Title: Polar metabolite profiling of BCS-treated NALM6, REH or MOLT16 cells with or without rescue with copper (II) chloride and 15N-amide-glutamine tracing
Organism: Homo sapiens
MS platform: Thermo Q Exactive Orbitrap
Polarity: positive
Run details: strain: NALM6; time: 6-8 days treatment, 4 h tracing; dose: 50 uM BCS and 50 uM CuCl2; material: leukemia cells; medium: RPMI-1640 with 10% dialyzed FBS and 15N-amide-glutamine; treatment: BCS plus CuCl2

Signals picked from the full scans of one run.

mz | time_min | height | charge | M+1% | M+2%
805.756 | 19.19 | 3.8e5 | - | - | -
656.830 | 19.19 | 3.4e5 | - | - | -
835.753 | 19.19 | 2.9e5 | - | - | -
834.283 | 19.19 | 2.5e5 | - | - | -
678.808 | 19.19 | 2.5e5 | - | - | -
234.076 | 19.19 | 2.2e5 | - | - | -
248.930 | 19.19 | 2.1e5 | - | - | -
234.907 | 19.21 | 8.0e5 | - | - | -
84.963 | 19.21 | 6.0e5 | - | - | -
527.886 | 19.21 | 4.5e5 | - | - | -
316.919 | 19.21 | 3.5e5 | - | - | -
82.026 | 19.21 | 3.3e5 | - | - | -
466.885 | 19.21 | 3.2e5 | - | - | -
193.131 | 19.21 | 3.0e5 | - | - | -
980.261 | 19.21 | 3.0e5 | - | - | -
663.845 | 19.21 | 2.7e5 | - | - | -
660.777 | 19.21 | 2.1e5 | - | - | -
261.129 | 19.21 | 1.6e5 | - | - | -
327.006 | 19.21 | 1.6e5 | - | - | -
358.879 | 19.21 | 1.6e5 | - | - | -
128.915 | 19.24 | 4.7e5 | - | - | -
413.264 | 19.24 | 4.4e5 | - | - | -
168.954 | 19.24 | 3.8e5 | - | - | -
234.933 | 19.24 | 3.0e5 | - | - | -
675.333 | 19.24 | 2.2e5 | - | - | -
296.908 | 19.24 | 2.1e5 | - | - | -
115.123 | 19.24 | 1.8e5 | - | - | -
331.207 | 19.24 | 1.7e5 | - | - | -
88.022 | 19.24 | 1.5e5 | - | - | -
274.930 | 19.24 | 1.5e5 | - | - | -
84.081 | 19.24 | 1.2e5 | - | - | -
292.907 | 19.26 | 2.3e5 | - | - | -
75.200 | 19.26 | 1.9e5 | - | - | -
611.864 | 19.26 | 1.4e5 | - | - | -
101.071 | 19.29 | 1.7e5 | - | - | -
150.027 | 19.29 | 1.6e5 | - | - | -
128.972 | 19.31 | 4.5e5 | - | - | -
286.927 | 19.31 | 3.8e5 | - | - | -
170.096 | 19.31 | 2.2e5 | - | - | -
72.081 | 19.31 | 2.2e5 | - | - | -
113.107 | 19.31 | 2.1e5 | - | - | -
179.064 | 19.31 | 1.9e5 | - | - | -
141.139 | 19.31 | 1.8e5 | - | - | -
279.158 | 19.33 | 3.2e5 | - | - | -
226.936 | 19.33 | 2.0e5 | - | - | -
123.055 | 19.33 | 1.7e5 | - | - | -
165.087 | 19.33 | 1.4e5 | - | - | -
74.060 | 19.33 | 9.6e4 | - | - | -
180.964 | 19.36 | 4.9e5 | - | - | -
158.097 | 19.36 | 4.0e5 | - | - | -
312.906 | 19.36 | 1.6e5 | - | - | -
186.912 | 19.36 | 1.4e5 | - | - | -
148.061 | 19.38 | 1.7e5 | - | - | -
111.055 | 19.38 | 1.3e5 | - | - | -
217.104 | 19.38 | 1.3e5 | - | - | -
167.082 | 19.38 | 1.2e5 | - | - | -
174.128 | 19.41 | 2.6e5 | - | - | -
792.288 | 19.41 | 1.8e5 | - | - | -
83.060 | 19.41 | 1.7e5 | - | - | -
128.939 | 19.41 | 1.5e5 | - | - | -
908.743 | 19.41 | 1.5e5 | - | - | -
140.972 | 19.43 | 4.2e5 | - | - | -
128.969 | 19.43 | 1.7e5 | - | - | -
237.163 | 19.46 | 1.4e5 | - | - | -
131.085 | 19.48 | 5.4e5 | - | - | -
280.135 | 19.48 | 1.7e5 | - | - | -
163.133 | 19.48 | 1.6e5 | - | - | -
213.160 | 19.48 | 1.6e5 | - | - | -
919.735 | 19.48 | 7.6e4 | - | - | -
128.949 | 19.51 | 8.4e5 | - | - | -
130.050 | 19.51 | 1.3e5 | - | - | -
111.092 | 19.51 | 1.2e5 | - | - | -
910.719 | 19.51 | 9.7e4 | - | - | -
189.196 | 19.51 | 7.7e4 | - | - | -
239.148 | 19.53 | 1.3e5 | - | - | -
170.118 | 19.53 | 7.9e4 | - | - | -
242.175 | 19.53 | 7.5e4 | - | - | -
200.184 | 19.55 | 1.2e5 | - | - | -
290.239 | 19.55 | 1.1e5 | - | - | -
662.814 | 19.55 | 8.7e4 | - | - | -
398.871 | 19.55 | 8.2e4 | - | - | -
122.006 | 19.55 | 7.7e4 | - | - | -
777.792 | 19.58 | 8.5e4 | - | - | -
746.795 | 19.58 | 8.2e4 | - | - | -
151.097 | 19.58 | 7.9e4 | - | - | -
674.742 | 19.60 | 2.0e5 | - | - | -
900.765 | 19.60 | 9.3e4 | - | - | -
788.783 | 19.60 | 9.1e4 | - | - | -
190.050 | 19.60 | 8.7e4 | - | - | -
735.804 | 19.60 | 8.0e4 | - | - | -
841.764 | 19.60 | 8.0e4 | - | - | -
830.778 | 19.60 | 7.8e4 | - | - | -
135.080 | 19.63 | 6.5e5 | - | - | -
568.782 | 19.63 | 4.4e5 | - | - | -
502.813 | 19.63 | 4.2e5 | - | - | -
244.190 | 19.63 | 3.3e5 | - | - | -
502.839 | 19.63 | 2.0e5 | - | - | -
608.803 | 19.63 | 2.0e5 | - | - | -
147.169 | 19.63 | 2.0e5 | - | - | -
608.776 | 19.63 | 1.9e5 | - | - | -
670.801 | 19.63 | 1.9e5 | - | - | -
692.780 | 19.63 | 1.9e5 | - | - | -
546.805 | 19.63 | 1.8e5 | - | - | -
586.820 | 19.63 | 1.8e5 | - | - | -
630.781 | 19.63 | 1.7e5 | - | - | -
480.856 | 19.63 | 1.6e5 | - | - | -
652.765 | 19.63 | 1.6e5 | - | - | -
714.763 | 19.63 | 1.6e5 | - | - | -
288.194 | 19.63 | 1.5e5 | 1 | 25 | -
838.759 | 19.63 | 1.4e5 | - | - | -
648.819 | 19.63 | 1.2e5 | - | - | -
922.748 | 19.63 | 1.2e5 | - | - | -
754.778 | 19.63 | 1.1e5 | - | - | -
816.782 | 19.63 | 1.1e5 | - | - | -
798.744 | 19.63 | 1.0e5 | - | - | -
776.760 | 19.63 | 9.9e4 | - | - | -
736.746 | 19.63 | 9.4e4 | - | - | -
820.729 | 19.63 | 8.7e4 | - | - | -
330.875 | 19.63 | 7.7e4 | - | - | -
462.819 | 19.65 | 7.5e5 | - | - | -
334.873 | 19.65 | 4.4e5 | - | - | -
418.855 | 19.65 | 2.8e5 | - | - | -
440.837 | 19.65 | 2.4e5 | - | - | -
224.912 | 19.65 | 2.3e5 | - | - | -
524.821 | 19.65 | 1.9e5 | - | - | -
542.858 | 19.65 | 1.3e5 | - | - | -
564.837 | 19.65 | 1.3e5 | - | - | -
732.800 | 19.65 | 1.2e5 | - | - | -
730.738 | 19.65 | 1.1e5 | - | - | -
436.839 | 19.65 | 1.0e5 | - | - | -
358.852 | 19.65 | 9.9e4 | - | - | -
478.793 | 19.68 | 4.7e5 | - | - | -
584.757 | 19.68 | 2.5e5 | - | - | -
518.787 | 19.68 | 2.4e5 | - | - | -
312.891 | 19.68 | 2.0e5 | - | - | -
686.772 | 19.68 | 1.5e5 | - | - | -
562.775 | 19.68 | 1.4e5 | - | - | -
624.773 | 19.68 | 1.3e5 | - | - | -
664.793 | 19.68 | 1.3e5 | - | - | -
646.756 | 19.68 | 1.3e5 | - | - | -
268.901 | 19.68 | 1.2e5 | - | - | -
668.740 | 19.68 | 1.2e5 | - | - | -
228.909 | 19.68 | 1.1e5 | - | - | -
708.755 | 19.68 | 1.1e5 | - | - | -
602.794 | 19.68 | 1.1e5 | - | - | -
690.717 | 19.68 | 1.1e5 | - | - | -
144.934 | 19.68 | 1.1e5 | - | - | -
748.769 | 19.68 | 9.3e4 | - | - | -
770.752 | 19.68 | 8.7e4 | - | - | -
398.844 | 19.68 | 7.6e4 | - | - | -
832.757 | 19.68 | 7.5e4 | - | - | -
372.828 | 19.70 | 8.5e5 | - | - | -
412.821 | 19.70 | 6.8e5 | - | - | -
456.811 | 19.70 | 1.9e5 | - | - | -
600.732 | 19.70 | 1.8e5 | - | - | -
534.762 | 19.70 | 1.7e5 | - | - | -
228.195 | 19.70 | 1.7e5 | - | - | -
434.829 | 19.70 | 1.7e5 | - | - | -
518.812 | 19.70 | 1.4e5 | - | - | -
496.830 | 19.70 | 1.3e5 | - | - | -
540.795 | 19.70 | 1.2e5 | - | - | -
702.746 | 19.70 | 1.2e5 | - | - | -
580.812 | 19.70 | 1.2e5 | - | - | -
496.766 | 19.70 | 8.8e4 | - | - | -
684.710 | 19.70 | 8.7e4 | - | - | -
414.819 | 19.70 | 8.4e4 | - | - | -
196.938 | 19.70 | 8.3e4 | - | - | -
764.744 | 19.70 | 7.4e4 | - | - | -
494.768 | 19.73 | 3.9e5 | - | - | -
350.846 | 19.73 | 2.7e5 | - | - | -
123.040 | 19.73 | 2.2e5 | - | - | -
164.067 | 19.73 | 1.6e5 | - | - | -
558.829 | 19.73 | 1.4e5 | - | - | -
472.785 | 19.73 | 1.3e5 | - | - | -
186.918 | 19.73 | 1.3e5 | - | - | -
144.923 | 19.73 | 1.2e5 | - | - | -
374.826 | 19.73 | 1.2e5 | - | - | -
618.764 | 19.73 | 1.1e5 | - | - | -
161.050 | 19.73 | 1.1e5 | - | - | -
616.702 | 19.73 | 1.1e5 | - | - | -
680.762 | 19.73 | 1.1e5 | - | - | -
578.749 | 19.73 | 1.0e5 | - | - | -
556.766 | 19.73 | 9.5e4 | - | - | -
640.747 | 19.73 | 9.3e4 | - | - | -
656.721 | 19.73 | 8.9e4 | - | - | -
802.702 | 19.73 | 8.4e4 | - | - | -
662.731 | 19.73 | 8.4e4 | - | - | -
160.893 | 19.73 | 7.8e4 | - | - | -
724.729 | 19.73 | 7.7e4 | - | - | -
388.802 | 19.75 | 6.6e5 | - | - | -
428.795 | 19.75 | 5.0e5 | - | - | -
133.079 | 19.75 | 2.3e5 | - | - | -
308.855 | 19.75 | 2.1e5 | - | - | -
574.803 | 19.75 | 1.2e5 | - | - | -
718.721 | 19.75 | 1.1e5 | - | - | -
596.786 | 19.75 | 1.1e5 | - | - | -
632.676 | 19.75 | 1.1e5 | - | - | -
534.787 | 19.75 | 1.0e5 | - | - | -
512.740 | 19.75 | 9.9e4 | - | - | -
430.793 | 19.75 | 9.7e4 | - | - | -
634.739 | 19.75 | 9.4e4 | - | - | -
412.846 | 19.75 | 9.2e4 | - | - | -
227.183 | 19.75 | 8.7e4 | - | - | -
678.701 | 19.75 | 8.6e4 | - | - | -
144.933 | 19.75 | 8.6e4 | - | - | -
762.684 | 19.75 | 7.7e4 | - | - | -
780.720 | 19.75 | 7.5e4 | - | - | -
240.886 | 19.75 | 7.4e4 | - | - | -
510.742 | 19.78 | 3.0e5 | - | - | -
488.760 | 19.78 | 1.8e5 | - | - | -
512.804 | 19.78 | 1.6e5 | - | - | -
450.803 | 19.78 | 1.6e5 | - | - | -
550.761 | 19.78 | 1.6e5 | - | - | -
612.756 | 19.78 | 1.5e5 | - | - | -
160.894 | 19.78 | 1.5e5 | - | - | -
390.800 | 19.78 | 1.4e5 | - | - | -
328.864 | 19.78 | 1.3e5 | - | - | -
329.003 | 19.78 | 1.3e5 | - | - | -
734.695 | 19.78 | 1.1e5 | - | - | -
428.820 | 19.78 | 1.1e5 | - | - | -
550.736 | 19.78 | 1.1e5 | - | - | -
696.737 | 19.78 | 1.0e5 | - | - | -
572.740 | 19.78 | 9.4e4 | - | - | -
756.674 | 19.78 | 9.3e4 | - | - | -
594.725 | 19.78 | 8.1e4 | - | - | -
444.769 | 19.80 | 3.4e5 | - | - | -
366.820 | 19.80 | 2.9e5 | - | - | -
526.716 | 19.80 | 2.7e5 | - | - | -
324.829 | 19.80 | 2.5e5 | - | - | -
202.892 | 19.80 | 2.1e5 | - | - | -
528.779 | 19.80 | 1.5e5 | - | - | -
750.665 | 19.80 | 1.2e5 | - | - | -
446.767 | 19.80 | 1.1e5 | - | - | -
588.715 | 19.80 | 9.6e4 | - | - | -
712.712 | 19.80 | 9.6e4 | - | - | -
566.706 | 19.80 | 9.2e4 | - | - | -
136.084 | 19.80 | 8.2e4 | - | - | -
610.694 | 19.80 | 7.5e4 | - | - | -
710.650 | 19.80 | 7.5e4 | - | - | -
648.652 | 19.80 | 7.5e4 | - | - | -
404.776 | 19.83 | 5.2e5 | - | - | -
80.954 | 19.83 | 2.2e5 | - | - | -
590.778 | 19.83 | 1.6e5 | - | - | -
504.734 | 19.83 | 1.6e5 | - | - | -
650.714 | 19.83 | 1.2e5 | - | - | -
244.883 | 19.83 | 1.2e5 | - | - | -
164.898 | 19.83 | 1.1e5 | - | - | -
429.238 | 19.83 | 1.0e5 | - | - | -
688.667 | 19.83 | 9.7e4 | - | - | -
528.714 | 19.83 | 7.7e4 | - | - | -
626.669 | 19.83 | 7.7e4 | - | - | -
672.697 | 19.83 | 7.6e4 | - | - | -
812.669 | 19.83 | 7.4e4 | - | - | -
460.743 | 19.86 | 2.8e5 | - | - | -
628.731 | 19.86 | 1.9e5 | - | - | -
466.777 | 19.86 | 1.9e5 | - | - | -
728.687 | 19.86 | 1.4e5 | 1 | 35 | -
604.690 | 19.86 | 8.5e4 | - | - | -
582.680 | 19.86 | 8.1e4 | - | - | -
322.856 | 19.86 | 7.7e4 | - | - | -
444.794 | 19.88 | 1.7e5 | - | - | -
344.838 | 19.88 | 1.6e5 | - | - | -
160.895 | 19.88 | 1.6e5 | - | - | -
399.249 | 19.88 | 1.5e5 | - | - | -
406.774 | 19.88 | 1.5e5 | - | - | -
195.123 | 19.88 | 1.3e5 | - | - | -
666.688 | 19.88 | 1.2e5 | - | - | -
462.742 | 19.88 | 1.0e5 | - | - | -
788.622 | 19.88 | 9.5e4 | - | - | -
262.855 | 19.88 | 9.4e4 | - | - | -
850.621 | 19.88 | 8.4e4 | - | - | -
704.641 | 19.88 | 8.1e4 | - | - | -
546.752 | 19.88 | 8.1e4 | - | - | -
260.857 | 19.91 | 3.1e5 | - | - | -
218.866 | 19.91 | 2.8e5 | - | - | -
566.732 | 19.91 | 1.2e5 | - | - | -
434.934 | 19.91 | 7.5e4 | - | - | -
212.095 | 19.93 | 7.5e5 | - | - | -
300.810 | 19.93 | 6.5e5 | - | - | -
360.812 | 19.93 | 2.2e5 | - | - | -
460.769 | 19.93 | 2.1e5 | - | - | -
176.868 | 19.93 | 1.5e5 | - | - | -
178.880 | 19.93 | 9.9e4 | - | - | -
384.792 | 19.93 | 9.8e4 | - | - | -
544.689 | 19.93 | 8.7e4 | - | - | -
420.750 | 19.96 | 4.7e5 | - | - | -
382.794 | 19.96 | 3.5e5 | - | - | -
180.872 | 19.96 | 3.0e5 | - | - | -
370.752 | 19.96 | 2.6e5 | - | - | -
542.691 | 19.96 | 2.4e5 | - | - | -
476.717 | 19.96 | 1.9e5 | - | - | -
644.705 | 19.96 | 1.9e5 | 1 | 27 | 54
482.751 | 19.96 | 1.8e5 | - | - | -
582.706 | 19.96 | 1.6e5 | - | - | -
520.708 | 19.96 | 1.5e5 | - | - | -
744.661 | 19.96 | 1.4e5 | - | - | -
94.931 | 19.96 | 1.3e5 | - | - | -
234.839 | 19.96 | 1.2e5 | - | - | -
766.640 | 19.96 | 1.2e5 | 1 | 32 | 61
278.828 | 19.96 | 1.0e5 | - | - | -
172.919 | 19.96 | 9.6e4 | - | - | -
160.907 | 19.96 | 9.2e4 | - | - | -
560.660 | 19.96 | 8.1e4 | - | - | -
784.613 | 19.96 | 8.0e4 | - | - | -
354.778 | 19.98 | 6.9e5 | - | - | -
376.786 | 19.98 | 2.1e5 | - | - | -
544.753 | 19.98 | 1.7e5 | - | - | -
558.661 | 19.98 | 1.6e5 | - | - | -
282.145 | 19.98 | 1.6e5 | - | - | -
498.726 | 19.98 | 1.6e5 | - | - | -
682.658 | 19.98 | 1.2e5 | - | - | -
492.691 | 19.98 | 1.1e5 | - | - | -
760.631 | 19.98 | 1.0e5 | - | - | -
452.698 | 19.98 | 1.0e5 | - | - | -
302.808 | 19.98 | 9.3e4 | - | - | -
378.784 | 19.98 | 8.1e4 | - | - | -
500.724 | 19.98 | 7.9e4 | - | - | -
212.912 | 19.98 | 7.9e4 | - | - | -
684.657 | 19.98 | 7.7e4 | - | - | -
